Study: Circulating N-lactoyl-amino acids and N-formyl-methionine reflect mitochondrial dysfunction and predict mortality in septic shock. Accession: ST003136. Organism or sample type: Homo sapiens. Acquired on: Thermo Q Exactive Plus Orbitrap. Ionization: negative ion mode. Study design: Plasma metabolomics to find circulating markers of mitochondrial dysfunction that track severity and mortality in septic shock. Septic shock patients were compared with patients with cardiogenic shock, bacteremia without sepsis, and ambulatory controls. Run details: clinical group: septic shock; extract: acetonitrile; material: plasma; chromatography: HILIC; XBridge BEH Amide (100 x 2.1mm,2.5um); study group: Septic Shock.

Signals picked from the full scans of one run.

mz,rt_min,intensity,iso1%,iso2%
686.811,5.48,1.1e6,17,-
198.082,5.48,1.0e6,-,-
435.127,5.48,9.6e5,-,-
452.902,5.48,9.2e5,-,-
588.834,5.48,8.6e5,13,35
508.886,5.48,7.5e5,-,-
336.971,5.48,6.5e5,11,16
744.853,5.48,6.4e5,22,51
550.878,5.48,6.3e5,17,52
454.919,5.48,6.2e5,10,-
356.940,5.48,6.0e5,11,-
784.788,5.48,5.5e5,27,61
354.925,5.48,4.6e5,-,-
338.929,5.48,4.3e5,-,-
238.994,5.48,4.1e5,-,-
648.854,5.48,3.7e5,20,-
88.040,5.48,3.7e5,-,-
277.033,5.48,3.1e5,-,-
173.082,5.48,3.0e5,-,-
454.900,5.48,2.7e5,-,-
158.984,5.48,2.5e5,-,-
842.830,5.48,2.2e5,-,-
214.956,5.48,1.9e5,-,-
532.925,5.48,1.7e5,-,-
293.919,5.48,1.5e5,-,-
844.828,5.48,1.5e5,-,-
171.006,5.48,1.4e5,-,-
391.896,5.48,1.3e5,-,-
690.809,5.48,1.2e5,-,-
980.741,5.48,1.2e5,-,-
510.885,5.48,1.1e5,-,-
122.960,5.48,1.1e5,-,-
982.734,5.48,9.9e4,-,-
644.800,5.48,8.8e4,-,-
113.001,5.48,8.5e4,-,-
534.884,5.48,8.3e4,-,-
489.873,5.48,7.8e4,-,-
840.754,5.48,6.7e4,-,-
438.904,5.48,6.1e4,-,-
353.145,5.50,1.4e6,16,-
290.088,5.50,1.0e6,-,-
97.977,5.50,5.1e5,-,-
388.065,5.50,3.3e5,-,-
237.953,5.50,3.2e5,-,-
160.968,5.50,2.5e5,-,-
240.952,5.50,1.8e5,-,-
531.884,5.50,1.6e5,-,-
217.119,5.50,1.6e5,-,-
134.944,5.50,1.3e5,-,-
435.905,5.50,1.2e5,-,-
159.973,5.50,1.2e5,-,-
313.936,5.50,1.0e5,-,-
156.924,5.52,1.0e6,-,-
157.057,5.52,9.5e5,-,-
157.001,5.52,6.1e5,-,-
391.101,5.52,5.2e5,-,-
157.014,5.52,5.0e5,-,-
433.907,5.52,4.0e5,-,-
132.947,5.52,3.5e5,-,-
882.765,5.52,2.7e5,28,70
158.982,5.52,2.4e5,-,-
352.923,5.52,2.3e5,-,-
260.065,5.52,2.2e5,-,-
340.927,5.52,1.1e5,-,-
326.005,5.52,1.0e5,-,-
199.038,5.52,9.7e4,-,-
141.955,5.52,7.7e4,-,-
71.878,5.52,7.0e4,-,-
296.919,5.52,5.9e4,-,-
381.972,5.53,1.0e6,-,-
417.018,5.53,9.3e5,-,-
223.062,5.53,8.3e5,-,-
342.971,5.53,8.3e5,-,-
173.054,5.53,7.7e5,-,-
172.012,5.53,6.9e5,-,-
220.061,5.53,6.4e5,-,-
440.948,5.53,6.3e5,-,-
678.913,5.53,5.6e5,-,-
688.812,5.53,5.2e5,16,-
582.934,5.53,5.2e5,-,-
479.949,5.53,5.0e5,-,-
271.114,5.53,5.0e5,-,-
514.995,5.53,4.8e5,-,-
157.003,5.53,4.7e5,-,-
319.041,5.53,4.5e5,-,-
191.007,5.53,4.0e5,-,-
283.995,5.53,3.8e5,-,-
147.017,5.53,3.4e5,-,-
538.925,5.53,3.0e5,-,-
256.972,5.53,2.9e5,-,-
170.033,5.53,2.9e5,-,-
201.017,5.53,2.8e5,-,-
718.848,5.53,2.6e5,-,-
326.940,5.53,2.5e5,-,-
257.969,5.53,2.5e5,-,-
93.055,5.53,2.5e5,-,-
650.852,5.53,2.4e5,-,-
680.914,5.53,2.4e5,-,-
92.048,5.53,2.3e5,-,-
175.012,5.53,2.2e5,-,-
577.926,5.53,2.2e5,-,-
776.890,5.53,2.1e5,-,-
620.870,5.53,2.1e5,-,-
277.134,5.53,2.0e5,-,-
375.010,5.53,1.5e5,-,-
219.038,5.53,1.4e5,-,-
442.946,5.53,1.4e5,-,-
265.044,5.53,1.3e5,-,-
509.890,5.53,9.7e4,-,-
314.931,5.53,9.1e4,-,-
328.900,5.53,5.7e4,-,-
312.932,5.55,1.1e6,-,-
309.119,5.55,8.6e5,-,-
347.075,5.55,5.1e5,-,-
463.113,5.55,3.2e5,-,-
552.896,5.55,2.6e5,-,-
263.095,5.55,2.4e5,-,-
155.924,5.55,2.3e5,-,-
158.069,5.55,2.3e5,-,-
484.938,5.55,2.2e5,-,-
364.032,5.55,2.1e5,-,-
424.917,5.55,2.0e5,-,-
244.994,5.55,1.9e5,-,-
159.998,5.55,1.6e5,-,-
159.077,5.55,1.6e5,-,-
285.086,5.55,1.5e5,-,-
516.994,5.55,1.2e5,-,-
453.906,5.55,1.0e5,-,-
742.777,5.55,8.4e4,-,-
356.923,5.55,8.4e4,-,-
258.945,5.55,7.9e4,-,-
91.059,5.57,1.2e6,-,-
133.081,5.57,1.2e6,-,-
266.055,5.57,1.1e6,10,10
365.135,5.57,8.3e5,26,-
228.039,5.57,8.2e5,-,-
130.062,5.57,5.5e5,-,-
265.093,5.57,4.9e5,-,-
156.927,5.57,4.4e5,-,-
256.947,5.57,4.4e5,-,-
187.109,5.57,3.5e5,-,-
507.892,5.57,2.5e5,-,-
329.035,5.57,1.7e5,-,-
139.994,5.57,1.6e5,-,-
412.908,5.57,1.4e5,-,-
462.009,5.57,1.4e5,-,-
605.869,5.57,6.3e4,-,-
299.101,5.59,7.6e5,-,-
157.012,5.59,4.6e5,-,-
397.078,5.59,2.4e5,-,-
459.173,5.59,1.4e5,-,-
124.040,5.59,8.9e4,-,-
492.836,5.59,7.1e4,-,-
371.120,5.61,1.3e6,-,-
469.097,5.61,9.7e5,-,-
490.857,5.61,6.6e5,13,36
85.030,5.61,5.4e5,-,-
95.014,5.61,3.5e5,-,-
254.019,5.61,3.4e5,-,-
259.022,5.61,3.0e5,-,-
114.019,5.61,2.0e5,-,-
168.991,5.61,2.0e5,-,-
403.156,5.61,1.9e5,-,-
96.009,5.61,1.5e5,-,-
268.104,5.61,1.2e5,-,-
244.113,5.61,1.1e5,-,-
97.965,5.61,9.8e4,-,-
284.056,5.61,8.2e4,-,-
211.075,5.61,6.9e4,-,-
150.023,5.61,6.1e4,-,-
179.038,5.63,1.0e6,-,-
211.082,5.63,5.0e5,-,-
271.070,5.63,2.9e5,-,-
350.870,5.63,2.5e5,-,-
221.031,5.63,2.2e5,-,-
293.028,5.63,2.0e5,-,-
238.093,5.63,2.0e5,-,-
144.067,5.63,1.7e5,-,-
221.078,5.63,1.6e5,-,-
265.075,5.63,1.4e5,-,-
448.847,5.63,1.4e5,-,-
286.060,5.63,1.3e5,-,-
142.051,5.63,1.2e5,-,-
267.091,5.63,1.2e5,-,-
154.062,5.63,1.0e5,-,-
151.061,5.63,1.0e5,-,-
352.868,5.63,9.0e4,-,-
546.824,5.63,8.5e4,-,-
590.812,5.63,6.7e4,-,-
133.051,5.63,5.7e4,-,-
293.176,5.63,5.6e4,-,-
281.099,5.65,6.3e5,-,-
159.066,5.65,5.6e5,-,-
327.153,5.65,5.1e5,-,-
116.960,5.65,4.1e5,-,-
318.096,5.65,3.1e5,-,-
155.046,5.65,3.1e5,-,-
328.067,5.65,2.5e5,-,-
129.019,5.65,2.5e5,-,-
227.104,5.65,2.4e5,-,-
196.926,5.65,2.0e5,-,-
197.022,5.65,1.5e5,-,-
552.177,5.65,1.5e5,-,-
394.859,5.65,1.4e5,-,-
296.882,5.65,1.4e5,-,-
425.130,5.65,1.3e5,-,-
115.076,5.65,1.0e5,-,-
100.004,5.65,6.6e4,-,-
102.028,5.65,6.1e4,-,-
193.035,5.67,1.1e6,9,-
146.082,5.67,1.1e6,-,-
298.114,5.67,7.4e5,-,-
199.001,5.67,5.0e5,-,-
252.893,5.67,4.7e5,-,-
177.041,5.67,3.6e5,-,-
304.135,5.67,3.4e5,-,-
212.160,5.67,2.8e5,-,-
72.009,5.67,2.8e5,-,-
203.104,5.67,2.2e5,-,-
91.030,5.67,2.0e5,-,-
156.007,5.67,1.9e5,-,-
132.030,5.67,1.9e5,-,-
175.025,5.67,1.2e5,-,-
147.030,5.67,1.2e5,-,-
254.891,5.67,1.1e5,-,-
253.984,5.67,9.0e4,-,-
253.590,5.67,8.7e4,-,-
114.936,5.67,7.0e4,-,-
113.036,5.67,6.9e4,-,-
143.108,5.67,5.6e4,-,-
145.014,5.69,1.2e6,-,-
182.032,5.69,5.7e5,-,-
94.981,5.69,5.6e5,-,-
236.861,5.69,4.4e5,-,-
117.019,5.69,3.5e5,-,-
160.949,5.69,3.3e5,-,-
334.838,5.69,2.1e5,-,-
95.986,5.69,1.5e5,-,-
151.026,5.69,1.4e5,-,-
95.025,5.69,1.3e5,-,-
432.815,5.69,1.2e5,-,-
238.859,5.69,1.2e5,-,-
72.970,5.69,1.2e5,-,-
143.071,5.69,8.1e4,-,-
87.020,5.69,7.0e4,-,-
221.067,5.71,6.6e5,-,-
254.982,5.71,4.9e5,-,-
191.056,5.71,4.8e5,-,-
404.219,5.71,4.5e5,-,-
283.104,5.71,3.4e5,-,-
235.057,5.71,8.2e4,-,-
278.986,5.73,1.4e6,-,-
371.120,5.73,1.3e6,-,-
336.971,5.73,7.7e5,-,-
418.974,5.73,7.6e5,-,-
217.033,5.73,4.6e5,-,-
233.087,5.73,4.3e5,-,-
147.068,5.73,3.7e5,-,-
257.064,5.73,2.4e5,-,-
157.050,5.75,5.8e5,-,-
508.965,5.75,5.2e5,-,-
157.031,5.75,4.8e5,-,-
185.043,5.75,4.8e5,-,-
337.060,5.75,2.9e5,-,-
140.988,5.75,2.3e5,-,-
250.081,5.75,2.1e5,-,-
484.040,5.77,1.3e6,-,-
486.047,5.77,1.2e6,-,-
731.013,5.77,1.2e6,-,-
116.972,5.77,7.4e5,-,-
568.049,5.77,6.7e5,-,-
524.996,5.77,6.1e5,-,-
590.968,5.77,5.8e5,-,-
813.015,5.77,5.4e5,-,-
650.053,5.77,5.4e5,-,-
664.984,5.77,4.2e5,-,-
754.974,5.77,4.0e5,-,-
623.982,5.77,3.7e5,-,-
362.033,5.77,3.0e5,-,-
360.027,5.77,2.5e5,-,-
223.059,5.77,1.6e5,-,-
732.056,5.79,3.6e5,-,-
832.983,5.79,3.6e5,56,-
469.001,5.79,2.8e5,-,-
292.011,5.79,1.8e5,-,-
145.050,5.81,1.3e6,-,-
140.997,5.81,1.3e6,-,-
82.003,5.81,1.1e6,-,-
308.099,5.81,8.8e5,-,-
141.004,5.81,7.8e5,-,-
672.971,5.81,5.8e5,-,-
822.006,5.81,5.7e5,-,-
390.102,5.81,3.8e5,-,-
918.980,5.81,2.1e5,-,-
223.129,5.81,2.0e5,-,-
125.005,5.82,1.0e6,-,-
70.340,5.82,7.1e5,-,-
469.064,5.82,5.1e5,-,-
880.048,5.82,4.3e5,-,-
304.845,5.82,3.9e5,-,-
873.985,5.82,3.5e5,-,-
97.027,5.82,3.5e5,-,-
222.909,5.82,3.3e5,-,-
387.060,5.82,3.3e5,-,-
891.025,5.82,3.2e5,-,-
645.016,5.82,2.5e5,-,-
118.969,5.82,2.4e5,-,-
741.005,5.82,2.2e5,-,-
124.998,5.82,1.9e5,-,-
70.451,5.82,1.5e5,-,-
305.042,5.84,1.4e6,-,-
223.032,5.84,1.2e6,-,-
387.053,5.84,9.8e5,-,-
387.047,5.84,9.2e5,-,-
223.011,5.84,8.9e5,-,-
455.014,5.84,8.1e5,-,-
140.108,5.84,6.9e5,-,-
768.021,5.84,5.6e5,-,-
144.025,5.84,5.0e5,-,-
727.020,5.84,4.7e5,-,-
386.993,5.84,3.4e5,-,-
717.965,5.84,2.0e5,-,-
758.966,5.84,1.9e5,-,-
117.259,5.84,1.9e5,-,-
79.450,5.84,1.9e5,-,-
73.002,5.84,1.9e5,-,-
371.015,5.84,1.8e5,-,-
88.563,5.84,1.1e5,-,-
961.047,5.86,9.5e5,26,-
985.008,5.86,8.0e5,-,-
780.000,5.86,6.5e5,-,-
141.934,5.86,6.5e5,-,-
505.115,5.86,6.3e5,-,-
751.482,5.86,5.0e5,-,-
565.137,5.86,4.8e5,-,-
534.017,5.86,4.6e5,-,-
850.023,5.86,4.4e5,-,-
308.031,5.86,4.1e5,-,-
79.451,5.86,3.5e5,-,-
384.115,5.86,3.1e5,-,-
121.044,5.86,2.4e5,-,-
223.035,5.88,4.9e5,-,-
287.161,5.88,3.5e5,-,-
305.205,5.88,3.4e5,-,-
223.133,5.88,2.8e5,-,-
362.982,5.88,2.7e5,-,-
140.009,5.88,2.3e5,-,-
263.020,5.88,2.1e5,-,-
701.023,5.88,1.9e5,-,-
387.285,5.88,1.6e5,-,-
555.077,5.90,1.2e6,-,-
167.044,5.90,9.4e5,-,-
249.047,5.90,8.6e5,-,-
637.080,5.90,8.4e5,-,-
127.051,5.90,8.2e5,-,-
128.035,5.90,4.0e5,-,-
472.037,5.90,3.2e5,-,-
210.050,5.90,2.5e5,-,-
141.006,5.92,1.0e6,-,-
413.053,5.92,6.1e5,-,-
495.056,5.92,5.4e5,-,-
719.083,5.92,5.2e5,-,-
331.050,5.92,4.4e5,-,-
920.046,5.92,4.1e5,-,-
780.502,5.92,3.3e5,-,-
280.979,5.94,2.1e5,-,-
768.522,5.94,1.5e5,-,-
125.993,5.94,1.4e5,-,-
82.003,5.96,1.0e6,-,-
236.065,5.96,7.4e5,-,-
113.993,5.96,2.8e5,-,-
318.069,5.96,2.3e5,-,-
140.985,5.96,1.9e5,-,-
756.041,5.96,1.6e5,-,-
258.047,5.96,1.5e5,-,-
691.194,5.96,1.1e5,-,-
94.981,5.96,9.1e4,-,-
353.055,5.98,1.4e6,-,-
271.052,5.98,1.3e6,-,-
435.058,5.98,1.1e6,-,-
337.074,5.98,1.0e6,-,-
260.058,5.98,7.0e5,-,-
419.077,5.98,6.1e5,-,-
517.061,5.98,6.0e5,-,-
262.104,5.98,5.6e5,-,-
432.047,5.98,5.0e5,-,-
344.108,5.98,4.7e5,-,-
268.042,5.98,4.4e5,-,-
599.064,5.98,4.1e5,-,-
501.081,5.98,3.7e5,-,-
583.084,5.98,2.7e5,-,-
293.034,5.98,2.3e5,-,-
73.002,5.98,1.7e5,-,-
114.020,5.98,1.6e5,-,-
95.025,5.98,1.4e5,-,-
131.046,6.00,1.4e6,-,-
104.036,6.00,1.2e6,-,-
179.056,6.00,1.0e6,-,-
327.059,6.00,6.1e5,-,-
350.045,6.00,5.9e5,-,-
